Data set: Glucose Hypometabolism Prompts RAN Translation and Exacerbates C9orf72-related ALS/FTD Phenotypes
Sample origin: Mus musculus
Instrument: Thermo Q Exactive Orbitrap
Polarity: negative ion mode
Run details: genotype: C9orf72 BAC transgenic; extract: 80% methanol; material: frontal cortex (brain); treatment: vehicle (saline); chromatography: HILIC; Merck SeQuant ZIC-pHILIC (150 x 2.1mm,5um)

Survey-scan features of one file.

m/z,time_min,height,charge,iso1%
174.023,3.75,3.9e4,-,-
125.900,3.75,2.9e4,-,-
119.030,3.75,2.8e4,-,-
138.031,3.77,2.0e4,-,-
205.035,3.79,1.0e5,1,9
186.113,3.79,4.8e4,-,-
125.900,3.81,3.6e4,-,-
113.035,3.84,6.5e4,-,-
211.072,3.86,2.7e4,-,-
171.012,3.88,2.7e4,-,-
276.931,3.90,3.0e4,-,-
422.927,3.90,2.1e4,-,-
98.949,3.93,3.5e4,-,-
248.079,3.95,2.8e4,-,-
188.986,3.97,1.0e5,-,-
308.100,3.97,2.8e4,-,-
340.924,3.99,4.6e4,-,-
129.030,3.99,3.9e4,-,-
280.957,3.99,2.3e4,-,-
125.900,4.02,3.5e4,-,-
159.066,4.04,7.1e4,-,-
236.092,4.06,2.8e4,-,-
112.015,4.06,2.2e4,-,-
87.020,4.11,6.0e4,-,-
202.108,4.11,4.0e4,-,-
206.082,4.18,2.2e4,-,-
220.944,4.22,2.1e4,-,-
146.966,4.24,2.9e4,-,-
125.900,4.27,3.3e4,-,-
204.981,4.31,3.0e4,-,-
143.991,4.33,3.7e4,-,-
168.999,4.36,3.2e4,-,-
135.031,4.38,3.2e4,-,-
203.002,4.47,2.4e4,-,-
166.051,4.49,1.6e5,1,9
290.063,4.51,3.6e4,-,-
119.030,4.51,3.1e4,-,-
172.098,4.54,4.4e4,-,-
119.000,4.54,2.0e4,-,-
227.067,4.58,1.7e5,1,11
287.088,4.58,1.1e5,1,15
242.013,4.58,9.9e4,1,11
263.044,4.58,5.2e4,-,-
128.040,4.58,2.0e4,-,-
161.064,4.61,2.4e4,-,-
141.011,4.61,2.1e4,-,-
111.016,4.65,3.9e4,-,-
183.066,4.67,2.2e4,-,-
193.023,4.70,8.2e4,-,-
151.012,4.70,6.3e4,-,-
112.017,4.70,5.6e4,-,-
125.900,4.70,4.2e4,-,-
122.072,4.70,3.3e4,-,-
119.031,4.70,2.3e4,-,-
197.852,4.72,2.8e4,-,-
176.826,4.72,2.2e4,-,-
133.992,4.74,2.2e4,-,-
295.068,4.79,6.8e4,-,-
192.066,4.79,5.0e4,-,-
203.092,4.79,4.2e4,-,-
205.071,4.79,4.1e4,-,-
114.936,4.83,9.4e4,-,-
349.002,4.83,3.3e4,-,-
147.066,4.83,3.2e4,-,-
277.110,4.83,2.3e4,-,-
132.982,4.85,4.1e4,-,-
119.030,4.85,3.0e4,-,-
315.106,4.88,2.6e4,-,-
220.065,4.92,3.4e4,-,-
149.944,4.92,2.2e4,-,-
351.018,4.94,6.3e4,-,-
147.946,4.94,4.7e4,-,-
159.102,4.94,4.0e4,-,-
333.007,4.99,4.4e4,-,-
102.028,5.01,2.0e4,-,-
203.997,5.03,6.5e4,-,-
135.031,5.03,3.9e4,-,-
345.015,5.03,2.0e4,-,-
381.008,5.05,2.7e4,-,-
283.028,5.05,2.2e4,-,-
232.979,5.05,2.0e4,-,-
140.046,5.05,2.0e4,-,-
237.091,5.07,3.5e4,-,-
241.119,5.07,2.8e4,-,-
203.023,5.07,2.6e4,-,-
133.052,5.07,2.2e4,-,-
157.050,5.09,8.0e4,-,-
127.004,5.09,5.5e4,-,-
83.025,5.09,5.4e4,-,-
119.031,5.09,3.4e4,-,-
119.070,5.09,2.4e4,-,-
305.023,5.11,7.0e4,-,-
205.035,5.11,5.0e4,-,-
92.975,5.11,2.1e4,-,-
160.077,5.11,2.1e4,-,-
388.073,5.13,2.5e4,-,-
116.972,5.15,1.0e5,-,-
134.039,5.15,7.6e4,-,-
302.083,5.15,4.6e4,-,-
313.090,5.15,3.6e4,-,-
504.220,5.15,3.6e4,-,-
455.188,5.15,3.1e4,-,-
272.097,5.15,2.8e4,-,-
175.024,5.15,2.4e4,-,-
530.279,5.17,1.5e5,1,29
430.095,5.17,1.4e5,1,20
638.161,5.17,1.1e5,-,-
441.119,5.17,9.5e4,-,-
188.092,5.17,7.9e4,-,-
239.140,5.17,6.7e4,-,-
408.100,5.17,5.1e4,-,-
113.055,5.17,3.8e4,-,-
126.056,5.17,3.7e4,-,-
149.027,5.17,3.3e4,-,-
122.022,5.17,3.3e4,-,-
395.132,5.17,3.2e4,-,-
324.048,5.17,3.0e4,-,-
272.057,5.17,2.9e4,-,-
201.124,5.17,2.8e4,-,-
543.177,5.19,2.2e5,-,-
326.136,5.19,1.8e5,-,-
809.271,5.19,1.1e5,-,-
326.142,5.19,9.5e4,-,-
352.106,5.19,9.5e4,-,-
266.104,5.19,8.3e4,-,-
125.900,5.19,4.4e4,-,-
266.205,5.19,3.3e4,-,-
134.052,5.21,1.4e5,-,-
328.063,5.21,6.1e4,-,-
559.181,5.21,6.0e4,-,-
424.088,5.21,5.4e4,-,-
197.056,5.21,3.7e4,-,-
119.039,5.21,3.6e4,-,-
446.069,5.21,3.5e4,-,-
112.999,5.23,2.3e5,-,-
81.529,5.23,2.1e5,-,-
288.072,5.23,1.2e5,-,-
237.124,5.23,1.1e5,-,-
370.074,5.23,9.6e4,-,-
105.019,5.23,9.2e4,-,-
309.095,5.23,7.5e4,-,-
490.117,5.23,6.9e4,-,-
350.071,5.23,5.6e4,-,-
302.048,5.23,5.2e4,-,-
122.033,5.23,4.8e4,-,-
498.141,5.23,4.7e4,-,-
615.189,5.23,4.6e4,-,-
332.060,5.23,4.3e4,-,-
719.163,5.23,4.3e4,-,-
148.044,5.23,4.0e4,-,-
132.030,5.23,3.8e4,-,-
816.255,5.23,3.6e4,-,-
593.207,5.23,3.2e4,-,-
126.936,5.25,1.4e5,-,-
107.036,5.25,1.1e5,-,-
128.933,5.25,1.1e5,-,-
364.066,5.25,8.4e4,-,-
231.044,5.25,7.3e4,-,-
356.121,5.25,5.5e4,-,-
326.922,5.25,4.1e4,-,-
152.071,5.25,3.9e4,-,-
544.179,5.25,3.6e4,-,-
394.033,5.25,3.0e4,-,-
267.086,5.27,2.2e5,-,-
326.084,5.27,1.7e5,-,-
326.269,5.27,1.4e5,1,16
130.051,5.27,1.3e5,-,-
555.167,5.27,7.2e4,-,-
380.082,5.27,6.7e4,-,-
313.098,5.27,5.5e4,-,-
138.987,5.27,5.0e4,-,-
231.135,5.27,4.7e4,-,-
133.014,5.27,4.3e4,-,-
325.306,5.27,4.3e4,-,-
139.007,5.27,4.0e4,-,-
187.061,5.27,3.8e4,-,-
265.976,5.27,3.5e4,-,-
386.049,5.27,3.3e4,-,-
178.018,5.27,2.9e4,-,-
191.020,5.29,1.4e5,-,-
134.087,5.29,9.9e4,-,-
636.163,5.29,9.8e4,-,-
170.997,5.29,9.4e4,-,-
807.271,5.29,8.1e4,-,-
185.056,5.29,5.4e4,-,-
436.194,5.29,5.3e4,-,-
384.152,5.29,4.2e4,-,-
366.014,5.29,4.2e4,-,-
810.273,5.29,4.1e4,-,-
127.897,5.29,3.8e4,-,-
445.147,5.29,3.4e4,-,-
178.051,5.31,1.4e5,-,-
409.117,5.31,6.0e4,-,-
143.021,5.31,4.4e4,-,-
466.102,5.31,3.6e4,-,-
110.036,5.31,3.3e4,-,-
639.161,5.31,3.0e4,-,-
292.085,5.31,2.9e4,-,-
263.012,5.33,4.3e4,-,-
238.108,5.33,3.7e4,-,-
623.174,5.33,3.3e4,-,-
134.055,5.33,3.1e4,-,-
216.050,5.33,2.2e4,-,-
223.020,5.35,1.9e5,-,-
215.994,5.35,6.9e4,-,-
171.020,5.35,6.3e4,-,-
271.105,5.35,4.6e4,-,-
202.108,5.35,4.1e4,-,-
124.007,5.35,2.8e4,-,-
163.051,5.35,2.3e4,-,-
392.138,5.37,2.4e5,1,16
134.042,5.37,1.0e5,-,-
391.142,5.37,6.9e4,-,-
173.056,5.37,5.1e4,-,-
165.019,5.37,4.6e4,-,-
173.045,5.37,4.5e4,-,-
119.030,5.37,3.2e4,-,-
294.993,5.37,3.2e4,-,-
185.045,5.37,2.7e4,-,-
364.106,5.37,2.5e4,-,-
185.154,5.37,2.2e4,-,-
175.061,5.37,2.1e4,-,-
452.077,5.37,2.0e4,-,-
172.021,5.39,5.6e4,-,-
401.144,5.39,4.9e4,-,-
227.140,5.39,3.1e4,-,-
180.030,5.39,2.7e4,-,-
122.072,5.39,2.3e4,-,-
232.028,5.41,1.2e5,-,-
262.955,5.41,2.6e4,-,-
141.011,5.41,2.5e4,-,-
112.015,5.41,2.3e4,-,-
179.045,5.41,2.1e4,-,-
197.043,5.43,1.7e5,1,7
299.006,5.43,1.2e5,-,-
246.981,5.43,7.4e4,-,-
124.991,5.43,4.4e4,-,-
100.985,5.43,3.6e4,-,-
170.024,5.45,1.3e5,-,-
448.040,5.45,3.9e4,-,-
238.994,5.45,2.3e4,-,-
188.035,5.45,2.0e4,-,-
170.833,5.47,4.8e4,-,-
168.836,5.47,3.9e4,-,-
381.009,5.47,3.9e4,-,-
111.056,5.47,3.4e4,-,-
328.984,5.47,2.5e4,-,-
283.028,5.47,2.4e4,-,-
530.043,5.47,2.0e4,-,-
281.248,5.47,2.0e4,-,-
194.013,5.49,6.2e4,-,-
204.970,5.49,4.4e4,-,-
172.830,5.49,2.7e4,-,-
388.073,5.49,2.1e4,-,-
218.049,5.51,3.1e4,-,-
175.097,5.53,2.7e4,-,-
141.011,5.56,2.6e4,-,-
345.015,5.56,2.2e4,-,-
119.030,5.58,3.0e4,-,-
181.009,5.60,8.6e4,-,-
125.900,5.60,5.9e4,-,-
186.113,5.62,4.2e4,-,-
112.056,5.62,2.2e4,-,-
256.996,5.66,2.1e4,-,-
676.337,5.69,3.5e4,1,40
119.069,5.69,2.4e4,-,-
140.046,5.69,2.2e4,-,-
146.028,5.71,9.0e4,-,-
113.048,5.71,4.5e4,-,-
264.145,5.71,4.1e4,-,-
187.007,5.71,3.2e4,-,-
99.006,5.73,2.5e5,-,-
176.038,5.73,1.4e5,-,-
174.023,5.73,1.0e5,-,-
340.924,5.73,3.0e4,-,-
164.058,5.73,2.2e4,-,-
127.040,5.82,1.2e5,-,-
251.078,5.84,2.1e4,-,-
119.030,5.86,3.3e4,-,-
418.092,5.86,3.0e4,-,-
393.195,5.88,5.0e4,-,-
118.918,5.90,2.6e5,-,-
362.987,5.90,4.2e4,-,-
170.082,5.90,2.8e4,-,-
407.068,5.92,1.3e5,1,21
114.936,5.92,1.0e5,-,-
429.050,5.92,4.2e4,-,-
227.104,5.92,3.6e4,-,-
301.021,5.92,2.8e4,-,-
342.987,5.92,2.7e4,-,-
286.093,5.92,2.1e4,-,-
170.833,5.95,2.8e5,1,5
168.836,5.95,2.1e5,-,-
200.056,5.95,1.0e5,-,-
116.928,5.95,9.8e4,-,-
147.066,5.95,8.1e4,-,-
244.059,5.95,8.1e4,-,-
174.828,5.95,6.4e4,-,-
341.039,5.95,5.7e4,-,-
295.609,5.95,5.6e4,2,30
591.118,5.95,5.4e4,-,-
360.998,5.95,3.6e4,-,-
269.059,5.95,3.1e4,-,-
385.086,5.95,3.1e4,-,-
176.826,5.95,2.8e4,-,-
483.054,5.95,2.7e4,-,-
385.073,5.95,2.0e4,-,-
494.121,5.97,8.2e4,-,-
509.113,5.97,6.6e4,1,24
158.910,5.97,4.7e4,-,-
401.051,5.97,3.6e4,-,-
132.868,5.97,2.8e4,-,-
289.067,5.97,2.6e4,-,-
435.089,5.97,2.4e4,-,-
423.043,5.97,2.1e4,-,-
280.036,5.97,2.1e4,-,-
347.047,5.99,5.7e4,-,-
242.966,5.99,3.6e4,-,-
454.150,5.99,3.2e4,-,-
243.163,5.99,3.1e4,-,-
145.087,5.99,2.1e4,-,-
243.072,6.01,4.8e4,-,-
147.946,6.01,4.8e4,-,-
425.013,6.01,2.4e4,-,-
138.031,6.01,2.1e4,-,-
112.987,6.01,2.0e4,-,-
151.007,6.03,2.7e4,-,-
171.030,6.03,2.4e4,-,-
343.095,6.03,2.0e4,-,-
123.902,6.05,1.6e5,-,-
378.061,6.05,7.1e4,-,-
397.055,6.05,2.5e4,-,-
133.992,6.07,2.6e5,-,-
187.108,6.07,3.0e4,-,-
125.900,6.10,4.8e4,-,-
483.085,6.10,3.7e4,-,-
195.087,6.10,2.7e4,-,-
332.128,6.10,2.1e4,-,-
191.073,6.12,8.5e4,-,-
245.077,6.12,5.8e4,-,-
401.082,6.12,4.2e4,-,-
305.099,6.12,3.8e4,-,-
141.011,6.12,2.5e4,-,-
190.077,6.12,2.5e4,-,-
128.030,6.12,2.1e4,-,-
135.025,6.14,6.1e4,-,-
138.056,6.14,4.9e4,-,-
379.100,6.16,3.1e5,1,16
152.986,6.16,9.1e4,-,-
135.025,6.16,8.8e4,-,-
119.030,6.16,3.4e4,-,-
112.922,6.16,2.8e4,-,-
126.953,6.16,2.4e4,-,-
119.069,6.16,2.1e4,-,-
274.993,6.18,2.1e4,-,-
220.008,6.20,1.2e5,-,-
233.008,6.20,3.7e4,-,-
402.127,6.20,2.2e4,-,-
192.990,6.22,7.7e4,-,-
227.997,6.22,7.2e4,-,-
533.075,6.22,6.6e4,-,-
294.048,6.22,3.4e4,-,-
329.085,6.22,3.0e4,-,-
134.817,6.22,2.6e4,-,-
191.082,6.24,2.6e5,1,10
171.008,6.24,2.3e5,-,-
271.069,6.24,1.7e5,1,11
309.025,6.24,1.2e5,1,9
294.993,6.24,6.8e4,-,-
451.072,6.24,6.2e4,-,-
346.119,6.24,5.8e4,-,-
391.030,6.24,4.6e4,-,-
119.039,6.24,4.0e4,-,-
527.058,6.24,2.1e4,-,-
221.093,6.24,2.0e4,-,-
351.010,6.24,2.0e4,-,-
173.005,6.26,7.4e4,-,-
217.119,6.26,7.2e4,-,-
369.037,6.26,4.5e4,-,-
195.052,6.26,3.1e4,-,-
135.247,6.26,2.1e4,-,-
135.026,6.28,1.8e5,-,-
134.990,6.28,1.0e5,-,-
135.074,6.28,9.4e4,-,-
293.020,6.28,7.6e4,-,-
451.040,6.28,6.1e4,-,-
412.970,6.28,3.2e4,-,-
92.025,6.28,3.1e4,-,-
194.987,6.28,2.6e4,-,-
277.043,6.28,2.5e4,-,-
135.041,6.28,2.4e4,-,-
198.027,6.28,2.4e4,-,-
316.982,6.28,2.3e4,-,-
549.049,6.28,2.2e4,-,-
293.997,6.28,2.1e4,-,-
212.002,6.31,6.1e4,-,-
397.036,6.31,5.1e4,-,-
139.007,6.31,2.5e4,-,-
473.032,6.31,2.0e4,-,-
457.058,6.33,5.9e4,-,-
